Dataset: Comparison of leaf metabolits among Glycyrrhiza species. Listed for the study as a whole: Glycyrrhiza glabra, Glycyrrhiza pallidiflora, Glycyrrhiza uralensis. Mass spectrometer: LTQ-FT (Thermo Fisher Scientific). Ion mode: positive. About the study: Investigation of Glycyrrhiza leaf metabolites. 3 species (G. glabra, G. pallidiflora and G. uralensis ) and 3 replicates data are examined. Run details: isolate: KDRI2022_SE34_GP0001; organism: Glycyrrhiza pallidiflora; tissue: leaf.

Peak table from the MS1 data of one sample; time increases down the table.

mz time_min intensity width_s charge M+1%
811.398 36.66 2.7e4 17 - -
1075.570 36.66 2.7e4 12 1 86
487.181 36.66 2.6e4 7 - -
649.364 36.66 2.4e4 6 - -
793.402 36.66 1.9e4 6 - -
811.411 36.69 9.8e4 7 1 51
892.325 36.69 5.7e4 8 1 51
447.129 36.69 5.3e4 7 - -
601.153 36.69 4.9e4 6 - -
897.281 36.69 4.7e4 7 1 45
579.149 36.69 2.4e4 6 - -
811.368 36.69 1.9e4 7 1 50
596.198 36.71 6.7e4 7 - -
376.035 36.71 4.3e4 106 - -
529.335 36.71 3.3e4 7 - -
507.353 36.71 3.0e4 6 - -
1247.608 36.74 3.7e4 7 - -
624.307 36.74 2.5e4 8 - -
311.995 36.74 2.3e4 24 - -
380.032 36.76 8.0e4 12 1 21
273.572 36.76 7.8e4 7 2 51
988.513 36.76 7.0e4 7 1 49
1155.420 36.76 5.4e4 7 1 73
569.105 36.76 4.4e4 7 - -
953.475 36.76 3.3e4 7 - -
993.469 36.76 3.1e4 8 - -
451.321 36.76 2.5e4 7 - -
299.085 36.76 2.4e4 5 - -
973.502 36.76 2.1e4 8 - -
273.574 36.80 5.6e4 9 - -
1085.256 36.80 4.7e4 5 1 53
1063.198 36.80 2.8e4 7 1 54
273.576 36.80 2.7e4 8 - -
258.562 36.83 1.0e5 8 2 36
1055.245 36.83 8.1e4 5 - -
269.081 36.83 7.2e4 5 - -
308.001 36.83 6.9e4 83 - -
1033.192 36.83 5.7e4 7 1 58
539.097 36.83 4.1e4 7 1 27
258.565 36.83 3.2e4 8 - -
892.167 36.83 2.8e4 5 - -
269.076 36.83 2.4e4 7 - -
258.571 36.83 1.9e4 12 - -
258.567 36.85 9.7e4 7 2 41
1125.410 36.85 8.6e4 8 1 65
258.569 36.85 4.1e4 10 - -
534.161 36.85 3.6e4 7 - -
258.560 36.85 2.7e4 8 - -
236.184 36.85 2.4e4 35 - -
567.338 36.87 4.9e4 9 - -
617.352 36.87 4.1e4 10 - -
697.839 36.87 1.9e4 7 - -
380.032 36.89 8.0e4 31 - -
843.439 36.89 5.5e4 7 - -
825.428 36.89 5.5e4 9 - -
1103.565 36.89 3.2e4 7 - -
661.175 36.89 2.3e4 6 - -
606.325 36.89 2.3e4 10 - -
1037.294 36.89 2.3e4 6 - -
1102.701 36.89 2.2e4 115 - -
639.165 36.89 2.0e4 10 - -
589.322 36.92 8.7e4 11 1 25
496.218 36.92 5.2e4 8 - -
553.301 36.92 4.9e4 12 - -
501.173 36.92 3.5e4 8 - -
611.279 36.92 2.9e4 8 1 44
538.202 36.92 2.5e4 11 - -
1029.492 36.92 2.2e4 7 - -
470.357 36.92 1.9e4 32 - -
571.312 36.95 8.3e4 10 1 26
309.998 36.95 6.1e4 57 - -
521.147 36.95 5.9e4 11 - -
509.367 36.95 3.3e4 6 - -
503.155 36.95 2.6e4 11 - -
485.145 36.95 2.0e4 9 - -
538.184 36.95 1.9e4 11 - -
538.173 36.98 6.0e4 11 - -
1058.352 36.98 4.3e4 7 - -
483.221 36.98 3.1e4 8 - -
543.128 36.98 2.8e4 12 - -
1063.308 36.98 2.7e4 12 - -
461.239 36.98 2.5e4 10 - -
643.201 37.01 6.5e4 8 - -
638.245 37.01 5.5e4 11 - -
377.042 37.01 4.7e4 10 - -
1067.545 37.01 3.9e4 8 - -
378.032 37.01 3.8e4 138 - -
1231.509 37.05 3.5e4 8 - -
418.207 37.08 9.6e4 6 - -
826.432 37.08 3.0e4 12 - -
418.195 37.08 2.1e4 8 - -
892.325 37.08 2.0e4 8 - -
311.995 37.08 1.9e4 21 - -
610.355 37.12 2.7e4 7 - -
509.369 37.15 7.7e4 13 - -
377.042 37.15 4.7e4 7 - -
531.351 37.15 4.7e4 9 - -
563.140 37.15 3.6e4 5 - -
271.188 37.15 2.3e4 24 - -
566.187 37.18 8.1e4 7 - -
549.161 37.18 6.5e4 9 - -
451.320 37.18 4.6e4 7 - -
571.143 37.18 3.4e4 7 - -
731.346 37.18 2.5e4 17 - -
486.197 37.18 2.4e4 7 - -
609.293 37.18 2.1e4 17 - -
929.512 37.18 2.0e4 9 - -
611.286 37.18 1.8e4 45 - -
1089.586 37.20 3.9e4 12 1 47
592.297 37.20 3.2e4 7 - -
464.212 37.23 2.8e4 13 - -
469.331 37.27 7.4e4 8 1 28
842.436 37.27 6.1e4 11 1 53
842.408 37.27 6.0e4 10 1 47
645.364 37.27 5.2e4 8 - -
807.402 37.27 4.6e4 13 1 37
308.002 37.27 4.5e4 10 - -
807.374 37.27 4.2e4 10 1 44
847.392 37.27 4.0e4 10 1 40
847.362 37.27 3.4e4 11 1 51
451.307 37.27 2.8e4 11 - -
824.444 37.27 2.7e4 9 - -
421.215 37.27 2.3e4 8 - -
421.227 37.27 1.9e4 11 - -
547.125 37.30 6.8e4 10 - -
569.127 37.30 4.2e4 17 - -
469.354 37.30 3.3e4 11 - -
547.137 37.33 4.5e4 12 - -
1251.619 37.40 5.9e4 12 - -
529.335 37.40 4.1e4 10 - -
549.124 37.40 4.0e4 10 - -
616.322 37.40 3.5e4 12 2 62
616.299 37.40 2.0e4 16 - -
1243.106 37.45 9.9e4 12 - -
1241.129 37.45 8.6e4 12 - -
1253.594 37.45 7.9e4 16 1 71
923.501 37.45 6.0e4 12 - -
615.807 37.45 5.8e4 12 - -
1085.554 37.45 5.0e4 12 - -
1234.623 37.45 5.0e4 14 - -
615.780 37.45 3.8e4 12 2 100
1069.559 37.45 2.4e4 12 - -
633.293 37.55 3.3e4 9 - -
595.345 37.60 8.7e4 10 - -
577.359 37.60 7.1e4 10 - -
612.396 37.60 5.0e4 7 - -
661.348 37.60 3.3e4 10 - -
617.342 37.60 2.7e4 7 - -
394.207 37.64 6.2e4 13 - -
271.188 37.64 2.0e4 13 - -
659.310 37.67 9.5e4 13 2 77
957.508 37.67 7.4e4 10 1 41
509.369 37.67 5.1e4 10 - -
399.163 37.67 5.1e4 10 - -
957.484 37.67 1.8e4 15 - -
606.349 37.72 8.5e4 10 1 30
589.322 37.72 4.3e4 13 - -
663.374 37.72 3.7e4 8 - -
571.312 37.72 2.0e4 11 - -
485.727 37.76 8.7e4 11 2 52
485.744 37.76 5.8e4 14 2 64
485.738 37.76 5.7e4 11 2 64
1202.605 37.76 5.5e4 8 - -
447.129 37.76 3.8e4 8 - -
993.403 37.76 3.4e4 16 1 60
486.240 37.76 2.9e4 11 - -
993.444 37.76 2.8e4 16 1 75
485.751 37.76 2.5e4 14 - -
323.821 37.76 2.2e4 11 - -
575.343 37.81 9.7e4 10 1 33
519.150 37.81 7.6e4 10 - -
536.177 37.81 6.4e4 8 - -
610.355 37.81 3.6e4 10 - -
526.235 37.81 3.5e4 14 - -
615.310 37.81 3.4e4 10 - -
557.333 37.81 2.7e4 10 - -
541.132 37.81 2.7e4 10 - -
615.326 37.81 2.5e4 10 - -
593.330 37.81 2.4e4 13 - -
633.292 37.81 1.9e4 10 - -
485.715 37.81 1.8e4 14 - -
380.032 37.85 7.4e4 53 - -
1215.616 37.85 6.7e4 18 1 67
379.039 37.85 3.8e4 10 - -
840.439 37.85 3.7e4 10 - -
770.324 37.85 3.2e4 7 - -
610.371 37.85 2.2e4 10 - -
236.184 37.90 2.2e4 50 - -
502.265 37.90 1.8e4 12 - -
823.368 37.93 4.3e4 11 1 50
823.396 37.93 4.3e4 8 1 43
943.529 37.93 3.4e4 11 - -
845.395 37.93 3.1e4 9 1 61
469.354 37.93 3.0e4 47 - -
1119.727 37.93 2.3e4 135 - -
959.525 37.93 2.0e4 24 - -
610.212 37.93 1.8e4 17 - -
423.163 37.97 5.4e4 8 - -
547.109 37.97 4.1e4 8 - -
303.050 37.97 2.5e4 10 - -
